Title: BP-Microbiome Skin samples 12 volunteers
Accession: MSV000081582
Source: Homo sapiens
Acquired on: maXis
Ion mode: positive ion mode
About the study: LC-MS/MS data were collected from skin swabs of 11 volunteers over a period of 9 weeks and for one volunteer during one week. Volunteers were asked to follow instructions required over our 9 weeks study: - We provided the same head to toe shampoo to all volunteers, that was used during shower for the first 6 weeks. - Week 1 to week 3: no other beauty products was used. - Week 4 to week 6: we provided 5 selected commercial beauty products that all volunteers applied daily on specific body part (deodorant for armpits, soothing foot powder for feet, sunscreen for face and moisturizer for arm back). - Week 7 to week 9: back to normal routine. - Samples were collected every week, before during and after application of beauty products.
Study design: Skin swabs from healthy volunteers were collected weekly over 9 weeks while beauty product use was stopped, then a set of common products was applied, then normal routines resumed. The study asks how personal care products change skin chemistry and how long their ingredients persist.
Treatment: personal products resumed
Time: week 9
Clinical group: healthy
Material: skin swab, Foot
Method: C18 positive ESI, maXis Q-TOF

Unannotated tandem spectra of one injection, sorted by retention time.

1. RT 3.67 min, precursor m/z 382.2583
peak_mz <- c(382.262, 183.106, 323.220, 243.126, 166.080, 291.212, 202.146, 300.152, 345.138, 278.216, 380.681, 123.043, 208.131, 365.183)
ab <- c(100, 49, 44, 42, 35, 34, 33, 31, 31, 30, 27, 25, 24, 23)

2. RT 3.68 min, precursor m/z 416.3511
peak_mz <- c(416.352, 389.124, 397.262, 209.110, 249.098, 383.159, 149.021, 177.053, 183.149, 226.963, 262.109, 287.203, 203.069, 337.145)
ab <- c(100, 12, 12, 11, 11, 11, 10, 10, 10, 10, 10, 9, 9, 9)

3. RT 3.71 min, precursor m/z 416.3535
peak_mz <- c(416.353, 383.151, 307.163, 107.050, 330.112, 220.088, 248.095, 176.147, 401.160, 353.108, 292.164, 379.195, 293.167, 249.110)
ab <- c(100, 80, 75, 68, 65, 57, 51, 49, 49, 48, 47, 47, 46, 45)

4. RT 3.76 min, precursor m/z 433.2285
peak_mz <- c(167.071, 265.109, 383.142, 349.190, 205.111, 295.096, 181.053, 139.103, 190.061, 249.060, 241.137, 141.087, 401.157, 165.087)
ab <- c(100, 92, 73, 55, 52, 51, 50, 47, 47, 46, 45, 45, 45, 44)

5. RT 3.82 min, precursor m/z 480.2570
peak_mz <- c(283.166, 284.172, 102.069, 397.090, 196.110, 107.049, 242.175, 225.080, 115.036, 167.068, 189.119, 153.098, 265.101, 307.177)
ab <- c(100, 62, 48, 36, 35, 35, 34, 33, 32, 32, 32, 31, 31, 30)

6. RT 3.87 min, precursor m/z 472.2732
peak_mz <- c(163.064, 325.112, 293.201, 163.095, 127.043, 165.095, 164.063, 276.210, 454.795, 453.380, 373.235, 243.070, 202.064, 469.242)
ab <- c(100, 82, 79, 69, 60, 57, 52, 51, 50, 47, 47, 46, 45, 44)

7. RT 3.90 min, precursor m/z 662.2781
peak_mz <- c(209.079, 181.050, 175.080, 307.146, 618.208, 235.102, 358.362, 451.220, 153.089, 210.080, 266.085, 456.191, 621.306, 417.197)
ab <- c(100, 31, 29, 28, 28, 27, 27, 25, 24, 24, 24, 23, 23, 22)

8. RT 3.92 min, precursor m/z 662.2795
peak_mz <- c(209.079, 385.129, 364.128, 353.195, 359.206, 270.155, 141.056, 267.167, 179.032, 615.196, 319.138, 212.131, 263.091, 325.017)
ab <- c(100, 38, 37, 35, 34, 31, 30, 30, 29, 29, 29, 28, 28, 28)

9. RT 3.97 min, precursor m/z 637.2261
peak_mz <- c(637.219, 635.188, 373.220, 625.848, 500.266, 578.260, 340.068, 253.156, 440.145, 443.095, 206.072, 504.178, 629.459, 167.080)
ab <- c(100, 66, 53, 52, 48, 48, 47, 44, 44, 44, 42, 42, 42, 41)

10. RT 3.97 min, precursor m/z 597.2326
peak_mz <- c(357.125, 591.331, 280.079, 139.049, 321.161, 252.094, 352.094, 560.647, 163.075, 169.116, 181.047, 191.070, 214.011, 281.135)
ab <- c(100, 71, 69, 66, 66, 65, 62, 62, 59, 58, 58, 58, 55, 55)

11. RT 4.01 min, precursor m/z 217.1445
peak_mz <- c(217.147, 135.118, 200.072, 129.089, 165.089, 207.109, 181.126, 153.096, 171.001, 125.062, 199.128, 153.122, 193.070, 133.903)
ab <- c(100, 24, 24, 23, 23, 21, 20, 19, 17, 15, 15, 14, 11, 6)

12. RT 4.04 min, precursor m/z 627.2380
peak_mz <- c(209.080, 191.072, 363.939, 625.371, 284.062, 417.148, 181.086, 331.106, 149.060, 182.086, 181.046, 195.067, 286.073, 417.153)
ab <- c(100, 95, 52, 52, 50, 48, 48, 48, 43, 43, 42, 42, 41, 40)

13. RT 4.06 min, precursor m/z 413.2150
peak_mz <- c(254.118, 149.096, 312.665, 233.050, 261.064, 395.302, 381.224, 362.147, 395.252, 397.233, 180.045, 259.169, 295.203, 147.119)
ab <- c(100, 95, 92, 84, 82, 81, 78, 76, 76, 71, 70, 70, 70, 67)

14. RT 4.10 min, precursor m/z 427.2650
peak_mz <- c(427.269, 202.110, 167.101, 291.125, 295.250, 85.063, 386.115, 101.057, 104.069, 338.040, 185.132, 245.064, 196.071, 118.081)
ab <- c(100, 25, 19, 18, 17, 17, 17, 16, 16, 16, 16, 16, 15, 15)

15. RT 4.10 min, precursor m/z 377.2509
peak_mz <- c(326.104, 125.095, 191.066, 324.225, 343.058, 361.273, 252.163, 237.165, 303.190, 360.246, 170.085, 253.162, 287.197, 361.240)
ab <- c(100, 88, 83, 82, 80, 80, 79, 75, 75, 75, 72, 68, 67, 67)

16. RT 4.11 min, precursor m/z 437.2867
peak_mz <- c(437.286, 285.172, 208.074, 257.106, 224.177, 164.085, 121.053, 153.116, 365.237, 241.078, 171.108, 291.193, 113.061, 182.048)
ab <- c(100, 88, 62, 61, 60, 56, 55, 54, 53, 48, 48, 48, 45, 45)

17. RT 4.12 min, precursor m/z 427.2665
peak_mz <- c(427.267, 143.103, 226.173, 140.066, 151.076, 217.052, 125.106, 209.188, 153.096, 317.166, 211.073, 238.121, 211.130, 145.050)
ab <- c(100, 45, 36, 31, 30, 30, 30, 29, 28, 27, 26, 25, 24, 24)

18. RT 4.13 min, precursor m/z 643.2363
peak_mz <- c(181.052, 173.057, 643.227, 283.108, 325.106, 162.074, 140.076, 225.107, 408.074, 161.061, 246.095, 400.138, 417.161, 206.091)
ab <- c(100, 96, 76, 57, 55, 54, 53, 53, 51, 50, 50, 50, 50, 48)

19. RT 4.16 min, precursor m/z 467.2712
peak_mz <- c(467.275, 139.046, 121.040, 465.260, 450.275, 309.075, 193.123, 291.152, 211.139, 217.143, 146.132, 223.151, 183.096, 287.352)
ab <- c(100, 46, 43, 40, 34, 31, 28, 27, 27, 27, 26, 26, 25, 25)

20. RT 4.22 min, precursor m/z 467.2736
peak_mz <- c(467.273, 264.179, 242.024, 121.040, 449.268, 384.678, 249.114, 337.054, 171.113, 267.121, 99.041, 393.280, 122.032, 297.993)
ab <- c(100, 33, 32, 31, 31, 29, 28, 26, 25, 25, 25, 24, 23, 23)

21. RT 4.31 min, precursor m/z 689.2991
peak_mz <- c(689.304, 285.078, 136.074, 467.121, 357.227, 292.109, 305.107, 285.105, 678.866, 371.103, 382.101, 427.077, 115.989, 278.176)
ab <- c(100, 20, 19, 19, 18, 18, 17, 17, 17, 16, 16, 16, 16, 16)

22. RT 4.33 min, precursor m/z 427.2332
peak_mz <- c(427.237, 171.110, 126.066, 241.066, 249.120, 363.411, 137.055, 183.104, 357.234, 356.224, 225.143, 243.141, 300.193, 211.097)
ab <- c(100, 61, 57, 56, 55, 54, 52, 52, 52, 50, 50, 48, 46, 45)

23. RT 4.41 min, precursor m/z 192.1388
peak_mz <- c(192.140, 175.146, 185.958, 135.942)
ab <- c(100, 31, 30, 4)

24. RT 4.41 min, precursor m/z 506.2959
peak_mz <- c(245.143, 471.252, 288.259, 193.051, 503.294, 177.035, 451.246, 229.151, 137.134, 472.271, 149.130, 250.956, 409.152, 141.061)
ab <- c(100, 79, 75, 69, 67, 61, 60, 59, 58, 54, 52, 52, 52, 51)

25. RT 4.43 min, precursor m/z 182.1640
peak_mz <- c(177.983, 156.139, 113.964, 138.128, 182.161, 111.119, 96.090, 155.110, 159.966, 164.115, 97.970)
ab <- c(100, 88, 80, 68, 68, 63, 62, 60, 51, 50, 39)

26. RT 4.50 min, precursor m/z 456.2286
peak_mz <- c(456.228, 435.229, 151.120, 173.116, 321.119, 299.212, 203.100, 337.101, 387.260, 454.194, 235.091, 249.154, 211.142, 263.159)
ab <- c(100, 73, 70, 70, 68, 63, 61, 57, 57, 57, 56, 56, 54, 53)

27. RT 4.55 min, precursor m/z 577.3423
peak_mz <- c(575.309, 263.202, 412.201, 447.549, 491.849, 95.050, 125.088, 383.123, 538.082, 379.251, 519.151, 575.360, 173.092, 208.080)
ab <- c(100, 97, 88, 86, 85, 84, 84, 82, 82, 80, 80, 80, 78, 78)

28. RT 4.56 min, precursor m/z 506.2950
peak_mz <- c(227.128, 471.259, 209.116, 301.182, 144.061, 417.148, 453.250, 317.694, 181.121, 191.109, 218.120, 223.166, 181.089, 209.153)
ab <- c(100, 85, 59, 52, 45, 45, 44, 44, 42, 42, 40, 40, 39, 39)

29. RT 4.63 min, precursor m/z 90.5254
peak_mz <- c(88.022, 79.015)
ab <- c(100, 90)

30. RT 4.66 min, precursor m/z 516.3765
peak_mz <- c(499.243, 393.153, 179.130, 177.103, 203.137, 301.213, 369.182, 443.345, 97.106, 209.156, 245.071, 260.822, 356.115, 189.127)
ab <- c(100, 94, 88, 81, 81, 76, 73, 72, 69, 69, 69, 68, 68, 67)

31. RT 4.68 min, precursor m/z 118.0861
peak_mz <- c(118.086, 100.025)
ab <- c(100, 29)

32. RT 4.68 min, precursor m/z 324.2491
peak_mz <- c(229.169, 155.067, 245.185, 230.121, 115.071, 149.018, 221.190, 163.060, 307.225, 309.127, 191.081, 214.133, 307.965, 139.075)
ab <- c(100, 95, 95, 94, 91, 91, 91, 89, 85, 83, 80, 80, 80, 76)

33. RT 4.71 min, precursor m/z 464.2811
peak_mz <- c(429.246, 149.061, 201.175, 423.183, 133.067, 149.091, 223.133, 127.037, 344.238, 125.095, 215.156, 241.142, 411.177, 137.094)
ab <- c(100, 98, 76, 73, 71, 70, 69, 68, 62, 59, 58, 58, 58, 57)

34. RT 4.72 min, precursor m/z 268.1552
peak_mz <- c(250.943, 173.134, 93.070, 136.076, 153.081, 111.079, 251.203, 209.096, 163.149, 249.189)
ab <- c(100, 97, 86, 83, 82, 80, 72, 65, 52, 40)

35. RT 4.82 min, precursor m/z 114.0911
peak_mz <- c(114.092, 95.087)
ab <- c(100, 21)

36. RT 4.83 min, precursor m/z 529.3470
peak_mz <- c(529.346, 529.354, 173.155, 109.064, 151.115, 177.090, 231.142, 113.097, 145.053, 256.975, 363.874, 163.060, 91.035, 527.816)
ab <- c(100, 43, 31, 26, 26, 26, 26, 25, 25, 25, 24, 24, 23, 23)

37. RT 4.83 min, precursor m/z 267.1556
peak_mz <- c(267.155, 221.992, 96.924, 109.099, 127.147, 208.148, 205.202, 224.034, 97.065, 222.217, 170.975)
ab <- c(100, 73, 70, 58, 58, 55, 51, 51, 38, 21, 7)

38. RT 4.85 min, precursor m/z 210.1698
peak_mz <- c(100.097, 187.125, 101.094, 99.043, 134.034, 81.072, 105.034, 138.125, 167.952, 153.093, 195.120, 175.096, 149.057, 193.106)
ab <- c(100, 56, 47, 46, 46, 41, 39, 39, 35, 31, 31, 29, 28, 28)

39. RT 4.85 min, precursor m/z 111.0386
peak_mz <- c(88.023, 96.006, 111.039, 92.938, 100.035)
ab <- c(100, 52, 46, 42, 39)

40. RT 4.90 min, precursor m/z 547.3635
peak_mz <- c(547.359, 415.189, 511.336, 344.190, 419.233, 211.177, 341.196, 509.292, 179.070, 319.191, 153.125, 545.295, 233.177, 490.364)
ab <- c(100, 68, 62, 56, 55, 55, 52, 52, 50, 50, 48, 47, 46, 46)

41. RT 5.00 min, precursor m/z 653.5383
peak_mz <- c(338.268, 215.042, 267.121, 339.335, 339.270, 336.215, 446.255, 637.891, 230.166, 162.013, 607.249, 425.099, 329.213, 319.205)
ab <- c(100, 42, 39, 36, 35, 33, 33, 32, 31, 29, 29, 28, 28, 27)

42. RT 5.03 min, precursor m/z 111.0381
peak_mz <- c(97.029, 99.012, 100.033, 111.037, 87.962, 92.944, 99.910)
ab <- c(100, 52, 49, 43, 31, 24, 9)

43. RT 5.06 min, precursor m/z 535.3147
peak_mz <- c(533.288, 533.379, 443.282, 91.065, 387.107, 498.316, 161.066, 476.309, 125.068, 503.206, 535.319, 177.162, 222.066, 231.172)
ab <- c(100, 54, 44, 40, 39, 39, 38, 37, 37, 36, 36, 35, 34, 34)

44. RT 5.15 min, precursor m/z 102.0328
peak_mz <- c(90.526, 97.029, 99.530, 88.023, 79.520, 79.020, 99.511, 98.684, 88.160)
ab <- c(100, 79, 64, 48, 37, 36, 25, 17, 6)

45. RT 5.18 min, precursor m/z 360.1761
peak_mz <- c(163.073, 272.243, 140.073, 105.031, 127.113, 301.213, 341.194, 185.116, 279.228, 307.187, 137.094, 199.226, 212.983, 273.961)
ab <- c(100, 38, 37, 37, 37, 36, 36, 35, 33, 33, 32, 31, 30, 30)

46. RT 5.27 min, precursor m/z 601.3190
peak_mz <- c(413.225, 227.145, 267.144, 123.082, 141.075, 109.099, 583.302, 109.066, 191.070, 585.332, 533.595, 173.126, 235.057, 513.275)
ab <- c(100, 58, 57, 56, 54, 51, 49, 48, 48, 46, 45, 43, 43, 43)

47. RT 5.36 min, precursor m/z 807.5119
peak_mz <- c(393.309, 394.313, 335.303, 290.245, 268.266, 126.051, 269.268, 395.314, 394.412)
ab <- c(100, 30, 17, 8, 8, 7, 5, 5, 4)

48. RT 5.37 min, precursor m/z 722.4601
peak_mz <- c(437.194, 438.195, 393.305, 394.312, 268.268, 290.245, 371.325, 387.729, 645.182, 665.466, 449.258, 614.427, 371.237, 96.086)
ab <- c(100, 56, 52, 35, 27, 24, 23, 22, 21, 20, 17, 17, 17, 16)

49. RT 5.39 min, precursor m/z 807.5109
peak_mz <- c(393.309, 394.310, 391.248, 438.208, 236.159, 126.055, 335.306, 437.204, 434.300, 542.314, 394.400, 401.005, 437.143, 88.016)
ab <- c(100, 49, 29, 26, 23, 18, 18, 18, 18, 17, 16, 15, 15, 15)

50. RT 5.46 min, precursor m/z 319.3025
peak_mz <- c(319.303, 282.279, 300.290, 300.331, 301.296, 131.948, 232.983, 93.068, 277.096, 283.228, 212.896, 238.244, 189.116, 207.180)
ab <- c(100, 90, 76, 65, 64, 57, 54, 52, 50, 50, 49, 47, 44, 41)

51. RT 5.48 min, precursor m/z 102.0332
peak_mz <- c(99.532, 88.022, 97.032, 90.523, 89.543, 83.432)
ab <- c(100, 62, 55, 52, 41, 27)

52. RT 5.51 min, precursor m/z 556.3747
peak_mz <- c(163.062, 310.174, 243.175, 339.188, 325.117, 227.126, 297.993, 532.682, 216.140, 300.214, 153.089, 185.154, 207.100, 447.179)
ab <- c(100, 54, 53, 51, 50, 48, 48, 47, 46, 46, 44, 44, 42, 42)

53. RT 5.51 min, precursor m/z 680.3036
peak_mz <- c(647.405, 184.079, 224.132, 369.271, 189.113, 338.087, 396.979, 445.202, 468.334, 271.273, 308.296, 149.096, 261.057, 303.180)
ab <- c(100, 77, 63, 61, 60, 57, 57, 57, 57, 56, 56, 48, 48, 48)

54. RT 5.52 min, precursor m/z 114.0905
peak_mz <- c(114.092, 94.041)
ab <- c(100, 13)

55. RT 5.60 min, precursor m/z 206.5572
peak_mz <- c(105.034, 204.057, 200.981, 195.059, 106.033, 179.006, 197.015, 178.835, 195.028, 160.998, 180.002)
ab <- c(100, 51, 48, 43, 39, 38, 35, 30, 30, 23, 7)

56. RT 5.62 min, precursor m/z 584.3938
peak_mz <- c(284.188, 267.156, 325.120, 301.224, 547.334, 582.302, 457.287, 184.146, 255.152, 286.188, 582.382, 211.136, 181.839, 107.084)
ab <- c(100, 20, 16, 15, 15, 14, 14, 13, 13, 13, 13, 12, 12, 12)

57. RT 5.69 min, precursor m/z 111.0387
peak_mz <- c(97.026, 100.019, 89.017, 91.031, 99.892, 88.022)
ab <- c(100, 96, 72, 56, 34, 17)

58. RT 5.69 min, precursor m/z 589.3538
peak_mz <- c(289.140, 587.338, 579.905, 587.393, 522.267, 515.349, 149.103, 554.310, 491.263, 293.211, 353.337, 226.984, 125.059, 226.951)
ab <- c(100, 67, 59, 59, 52, 52, 50, 47, 45, 44, 43, 43, 41, 41)

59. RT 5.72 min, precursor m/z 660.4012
peak_mz <- c(658.428, 623.398, 453.239, 340.119, 395.143, 540.089, 173.131, 626.425, 457.164, 229.133, 364.769, 386.849, 347.261, 625.393)
ab <- c(100, 73, 67, 63, 56, 56, 55, 55, 54, 53, 53, 53, 52, 52)

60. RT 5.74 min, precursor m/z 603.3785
peak_mz <- c(140.080, 394.171, 227.123, 601.277, 347.202, 382.272, 600.312, 239.094, 123.080, 201.127, 585.337, 211.156, 218.161, 383.237)
ab <- c(100, 90, 84, 80, 79, 79, 79, 76, 75, 72, 72, 71, 71, 70)

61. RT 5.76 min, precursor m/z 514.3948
peak_mz <- c(498.360, 514.402, 177.111, 263.239, 129.073, 124.085, 398.202, 94.872, 239.153, 154.133, 171.173, 358.242, 85.105, 170.126)
ab <- c(100, 82, 78, 78, 66, 64, 61, 59, 55, 50, 50, 50, 49, 48)

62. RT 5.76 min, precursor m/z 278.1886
peak_mz <- c(165.064, 91.051, 178.079, 187.144, 164.939, 93.070, 108.057, 220.859, 265.149, 85.098, 97.000, 260.200, 149.016, 159.119)
ab <- c(100, 79, 76, 69, 65, 60, 60, 59, 57, 56, 49, 48, 44, 41)

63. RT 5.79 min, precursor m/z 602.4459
peak_mz <- c(602.450, 260.168, 393.237, 227.138, 97.098, 157.117, 200.080, 281.201, 171.170, 583.352, 431.731, 600.420, 133.087, 568.847)
ab <- c(100, 67, 63, 62, 60, 58, 56, 56, 55, 55, 54, 53, 52, 52)

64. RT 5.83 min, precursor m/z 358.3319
peak_mz <- c(322.311, 340.334, 261.247, 340.284, 96.088, 229.164, 130.157, 295.223, 269.055, 95.087, 227.188, 142.161, 149.135, 276.141)
ab <- c(100, 45, 42, 38, 38, 36, 35, 35, 35, 34, 34, 34, 34, 34)

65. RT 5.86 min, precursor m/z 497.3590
peak_mz <- c(497.354, 495.320, 157.089, 398.751, 107.082, 265.256, 179.815, 472.188, 215.057, 83.047, 369.240, 199.170, 232.068, 211.127)
ab <- c(100, 44, 44, 42, 40, 37, 37, 37, 36, 35, 34, 33, 33, 32)

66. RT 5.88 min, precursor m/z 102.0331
peak_mz <- c(88.022, 79.016)
ab <- c(100, 60)

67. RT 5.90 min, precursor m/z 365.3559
peak_mz <- c(365.353, 320.294, 246.151, 330.227, 346.247, 247.929, 305.270, 321.236, 363.229, 277.218, 293.156, 291.875, 349.191, 355.699)
ab <- c(100, 55, 26, 25, 23, 22, 22, 22, 21, 21, 19, 19, 19, 18)

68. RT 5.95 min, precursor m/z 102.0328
peak_mz <- c(88.021, 99.531, 79.522, 97.026, 79.019, 90.527)
ab <- c(100, 59, 58, 48, 45, 38)

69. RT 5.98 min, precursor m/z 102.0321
peak_mz <- c(99.531, 97.025, 88.024, 79.520, 76.589, 88.382)
ab <- c(100, 60, 54, 44, 13, 12)

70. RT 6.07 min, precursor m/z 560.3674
peak_mz <- c(443.261, 291.223, 261.179, 355.245, 334.071, 184.073, 299.260, 245.144, 249.123, 275.147, 89.062, 333.265, 357.259, 425.124)
ab <- c(100, 94, 90, 89, 87, 86, 84, 83, 83, 83, 81, 81, 79, 78)

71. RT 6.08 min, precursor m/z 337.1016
peak_mz <- c(109.062, 167.144, 337.103, 195.150, 236.091, 197.127, 319.265, 170.149, 155.060, 178.113, 321.243, 320.232, 278.046, 242.008)
ab <- c(100, 99, 84, 81, 81, 71, 71, 67, 66, 63, 63, 61, 59, 57)

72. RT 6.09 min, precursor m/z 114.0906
peak_mz <- c(114.090, 114.107, 113.957, 114.061)
ab <- c(100, 13, 12, 8)

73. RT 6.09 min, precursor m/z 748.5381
peak_mz <- c(748.542, 177.114, 357.148, 229.217, 191.106, 731.504, 117.087, 186.194, 693.446, 85.100, 269.136, 325.128, 355.155, 591.374)
ab <- c(100, 45, 36, 27, 24, 23, 23, 23, 23, 22, 22, 22, 21, 21)

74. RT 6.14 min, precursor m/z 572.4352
peak_mz <- c(572.438, 555.414, 415.254, 552.406, 133.084, 447.365, 365.139, 464.170, 125.057, 167.106, 151.093, 564.291, 205.117, 309.191)
ab <- c(100, 36, 26, 25, 22, 19, 18, 17, 16, 15, 15, 15, 14, 14)

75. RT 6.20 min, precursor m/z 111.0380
peak_mz <- c(98.510, 99.535, 90.524, 99.517, 91.028, 100.031, 100.762)
ab <- c(100, 54, 42, 36, 31, 29, 9)

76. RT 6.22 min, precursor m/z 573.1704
peak_mz <- c(573.172, 336.251, 543.069, 310.230, 317.208, 277.215, 277.185, 224.156, 345.204, 324.837, 327.221, 477.785, 203.089, 559.319)
ab <- c(100, 14, 13, 13, 12, 11, 11, 11, 11, 11, 11, 11, 10, 10)

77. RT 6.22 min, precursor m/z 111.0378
peak_mz <- c(79.019, 97.028, 88.020, 97.010, 106.015, 99.019, 96.010)
ab <- c(100, 93, 90, 79, 77, 72, 68)

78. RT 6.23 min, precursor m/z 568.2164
peak_mz <- c(193.083, 149.061, 341.097, 565.318, 155.013, 212.142, 227.127, 397.228, 557.346, 565.944, 171.136, 379.204, 243.135, 377.159)
ab <- c(100, 93, 90, 70, 61, 53, 51, 46, 45, 45, 44, 43, 42, 42)

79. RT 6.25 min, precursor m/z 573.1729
peak_mz <- c(573.172, 105.035, 109.064, 257.013, 125.024, 435.158, 235.096, 245.132, 174.074, 562.346, 193.043, 557.389, 331.210, 312.791)
ab <- c(100, 29, 25, 23, 22, 22, 21, 21, 21, 19, 19, 19, 18, 18)

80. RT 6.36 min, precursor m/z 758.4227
peak_mz <- c(399.250, 299.161, 199.070, 400.259, 421.234, 300.168, 401.249, 101.092, 364.010, 311.025, 415.238, 156.092, 160.116, 287.244)
ab <- c(100, 28, 23, 17, 16, 10, 9, 7, 7, 6, 6, 6, 5, 5)

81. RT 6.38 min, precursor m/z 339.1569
peak_mz <- c(339.154, 296.293, 219.160, 335.854, 142.945, 337.116, 160.990, 163.075, 320.296, 160.947, 259.137, 321.264, 92.957, 195.957)
ab <- c(100, 79, 63, 57, 52, 43, 42, 42, 40, 36, 34, 34, 5, 5)

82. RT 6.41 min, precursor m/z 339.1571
peak_mz <- c(339.159, 163.075, 195.123, 142.939, 296.301, 337.115, 125.062, 301.103, 322.249, 157.015, 237.177, 149.154, 144.964, 323.213)
ab <- c(100, 55, 54, 53, 50, 46, 43, 43, 41, 40, 39, 39, 20, 14)

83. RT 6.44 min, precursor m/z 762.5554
peak_mz <- c(762.560, 415.238, 113.135, 184.117, 381.837, 469.173, 587.822, 437.239, 581.309, 569.251, 724.345, 89.058, 329.159, 419.176)
ab <- c(100, 26, 21, 20, 19, 18, 18, 18, 17, 17, 17, 16, 16, 16)

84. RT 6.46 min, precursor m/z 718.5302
peak_mz <- c(718.535, 716.482, 401.244, 97.098, 277.192, 408.195, 715.469, 178.116, 701.500, 149.018, 372.341, 547.335, 269.142, 133.083)
ab <- c(100, 74, 63, 60, 57, 57, 55, 54, 53, 52, 52, 52, 51, 50)

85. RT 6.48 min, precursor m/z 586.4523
peak_mz <- c(586.450, 177.117, 569.424, 301.151, 133.086, 146.106, 117.105, 145.048, 467.182, 257.233, 277.209, 207.143, 366.331, 575.090)
ab <- c(100, 47, 45, 34, 30, 27, 24, 23, 23, 22, 20, 19, 19, 19)

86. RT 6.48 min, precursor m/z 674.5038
peak_mz <- c(674.509, 268.204, 221.137, 261.109, 165.089, 434.106, 245.145, 248.176, 349.183, 177.128, 528.990, 271.178, 655.418, 539.291)
ab <- c(100, 19, 17, 17, 17, 16, 16, 16, 15, 15, 15, 15, 15, 15)

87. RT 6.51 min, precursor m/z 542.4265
peak_mz <- c(542.431, 526.405, 291.193, 525.396, 133.085, 465.216, 173.152, 322.210, 371.160, 540.379, 234.068, 215.086, 140.891, 201.151)
ab <- c(100, 69, 39, 34, 33, 32, 31, 30, 30, 30, 29, 29, 28, 28)

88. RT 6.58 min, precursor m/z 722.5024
peak_mz <- c(722.501, 291.229, 247.208, 706.462, 184.070, 719.433, 599.188, 83.082, 177.114, 305.135, 720.470, 718.897, 380.040, 329.191)
ab <- c(100, 38, 29, 27, 26, 26, 25, 24, 23, 22, 22, 22, 21, 21)

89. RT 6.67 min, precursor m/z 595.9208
peak_mz <- c(163.076, 149.057, 586.909, 133.087, 490.311, 193.087, 576.645, 563.158, 266.167, 257.245, 134.832, 283.188, 89.062, 341.095)
ab <- c(100, 71, 47, 42, 36, 34, 34, 33, 33, 32, 31, 31, 29, 28)

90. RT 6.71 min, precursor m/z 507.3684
peak_mz <- c(133.085, 89.059, 498.853, 177.111, 221.141, 499.357, 414.761, 507.375, 406.247, 257.249, 243.152, 501.835, 499.856, 501.331)
ab <- c(100, 96, 66, 65, 53, 52, 46, 36, 35, 32, 29, 28, 27, 25)

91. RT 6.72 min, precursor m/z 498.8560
peak_mz <- c(133.085, 177.110, 485.343, 134.089, 213.220, 257.252, 284.132, 336.258, 491.328, 199.127, 247.960, 121.068, 233.171, 406.754)
ab <- c(100, 90, 82, 74, 68, 55, 48, 47, 47, 46, 46, 45, 44, 44)
